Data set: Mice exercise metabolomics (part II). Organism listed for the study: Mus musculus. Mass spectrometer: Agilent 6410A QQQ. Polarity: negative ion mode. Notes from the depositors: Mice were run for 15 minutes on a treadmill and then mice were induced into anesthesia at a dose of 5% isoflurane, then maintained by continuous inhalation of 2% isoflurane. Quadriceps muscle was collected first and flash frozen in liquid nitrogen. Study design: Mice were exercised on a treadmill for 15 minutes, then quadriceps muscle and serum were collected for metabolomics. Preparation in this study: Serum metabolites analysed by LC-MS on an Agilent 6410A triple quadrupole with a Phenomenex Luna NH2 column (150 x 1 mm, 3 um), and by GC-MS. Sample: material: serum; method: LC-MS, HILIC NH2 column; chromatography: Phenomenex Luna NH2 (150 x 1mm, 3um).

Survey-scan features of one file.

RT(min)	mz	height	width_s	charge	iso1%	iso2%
32.49	265.030	1.3e3	6	-	-	-
32.49	130.997	9.3e2	37	-	-	-
32.49	129.058	8.0e2	10	-	-	-
32.49	135.976	7.4e2	47	-	-	-
32.49	257.928	7.3e2	15	-	-	-
32.50	230.919	8.8e2	16	-	-	-
32.50	312.911	8.0e2	16	-	-	-
32.52	261.138	8.6e2	11	-	-	-
32.54	198.959	8.3e2	21	-	-	-
32.54	250.986	7.9e2	24	-	-	-
32.54	205.057	7.4e2	30	-	-	-
32.55	194.911	1.8e3	12	-	-	-
32.55	174.064	1.1e3	35	-	-	-
32.55	175.168	9.2e2	7	-	-	-
32.57	199.173	1.2e3	35	-	-	-
32.57	253.221	7.9e2	33	-	-	-
32.60	794.951	7.7e2	113	-	-	-
32.62	263.058	1.3e3	55	-	-	-
32.62	293.180	1.1e3	12	-	-	-
32.62	330.926	8.9e2	17	-	-	-
32.64	174.960	1.4e3	40	-	-	-
32.64	325.026	1.4e3	31	-	-	-
32.65	285.051	1.4e3	9	-	-	-
32.65	134.898	9.2e2	37	-	-	-
32.65	330.980	9.0e2	8	-	-	-
32.65	214.920	8.3e2	28	-	-	-
32.67	227.206	1.7e3	56	-	-	-
32.69	265.153	1.6e3	55	-	-	-
32.69	152.942	9.1e2	18	-	-	-
32.70	156.954	1.0e3	40	-	-	-
32.72	293.183	9.5e2	10	-	-	-
32.72	418.081	8.9e2	18	-	-	-
32.74	194.909	1.7e3	10	-	-	-
32.74	269.250	8.7e2	37	-	-	-
32.74	326.033	8.6e2	25	-	-	-
32.75	180.996	9.8e2	50	-	-	-
32.77	253.022	9.1e2	23	-	-	-
32.77	175.168	8.9e2	4	-	-	-
32.79	339.039	1.4e3	94	-	-	-
32.79	195.040	9.0e2	8	-	-	-
32.79	487.295	7.6e2	22	-	-	-
32.82	173.964	1.3e3	11	-	-	-
32.82	211.069	1.2e3	117	-	-	-
32.82	727.996	1.0e3	212	-	-	-
32.82	230.920	9.1e2	5	-	-	-
32.82	262.073	9.1e2	31	-	-	-
32.82	318.154	7.6e2	21	-	-	-
32.84	280.992	8.6e2	20	-	-	-
32.87	194.910	1.6e3	6	-	-	-
32.87	255.827	8.9e2	16	-	-	-
32.89	230.989	1.3e3	19	-	-	-
32.89	330.921	8.5e2	5	-	-	-
32.90	326.038	9.2e2	6	-	-	-
32.90	230.923	8.0e2	7	-	-	-
32.94	293.182	1.1e3	29	-	-	-
32.94	234.925	1.1e3	81	-	-	-
32.94	133.001	7.5e2	14	-	-	-
32.95	288.912	1.4e3	42	-	-	-
32.95	705.995	1.0e3	95	-	-	-
32.97	225.085	1.2e3	14	-	-	-
32.97	326.031	1.0e3	5	-	-	-
33.00	330.927	7.4e2	8	-	-	-
33.02	194.940	1.7e3	47	-	-	-
33.04	199.176	1.1e3	20	-	-	-
33.09	271.092	1.6e3	41	-	-	-
33.09	126.908	9.9e2	20	-	-	-
33.10	267.025	7.3e2	14	-	-	-
33.12	176.986	1.6e3	126	-	-	-
33.14	198.959	8.1e2	19	-	-	-
33.14	185.157	7.6e2	69	-	-	-
33.15	285.051	1.3e3	29	-	-	-
33.15	336.900	9.3e2	9	-	-	-
33.15	224.169	7.6e2	25	-	-	-
33.17	274.059	1.1e3	21	-	-	-
33.19	280.992	9.1e2	18	-	-	-
33.19	209.940	8.7e2	23	-	-	-
33.20	115.080	1.8e3	121	-	-	-
33.20	174.958	1.3e3	23	-	-	-
33.20	330.981	8.9e2	19	-	-	-
33.20	297.826	8.6e2	12	-	-	-
33.20	694.960	7.5e2	32	-	-	-
33.22	126.910	8.7e2	6	-	-	-
33.22	291.107	8.7e2	6	-	-	-
33.24	487.298	8.1e2	15	-	-	-
33.24	253.221	7.6e2	10	-	-	-
33.25	253.023	8.9e2	11	-	-	-
33.27	209.074	1.5e3	17	-	-	-
33.29	205.060	7.8e2	33	-	-	-
33.30	195.039	7.5e2	7	-	-	-
33.30	269.252	7.4e2	12	-	-	-
33.30	134.977	7.3e2	11	-	-	-
33.32	325.024	1.4e3	31	-	-	-
33.32	253.019	8.5e2	7	-	-	-
33.34	263.056	9.9e2	9	-	-	-
33.34	235.003	9.6e2	20	-	-	-
33.34	230.921	8.9e2	35	-	-	-
33.34	330.922	8.7e2	4	-	-	-
33.35	241.221	1.3e3	88	-	-	-
33.37	227.205	1.7e3	53	-	-	-
33.37	230.990	1.3e3	20	-	-	-
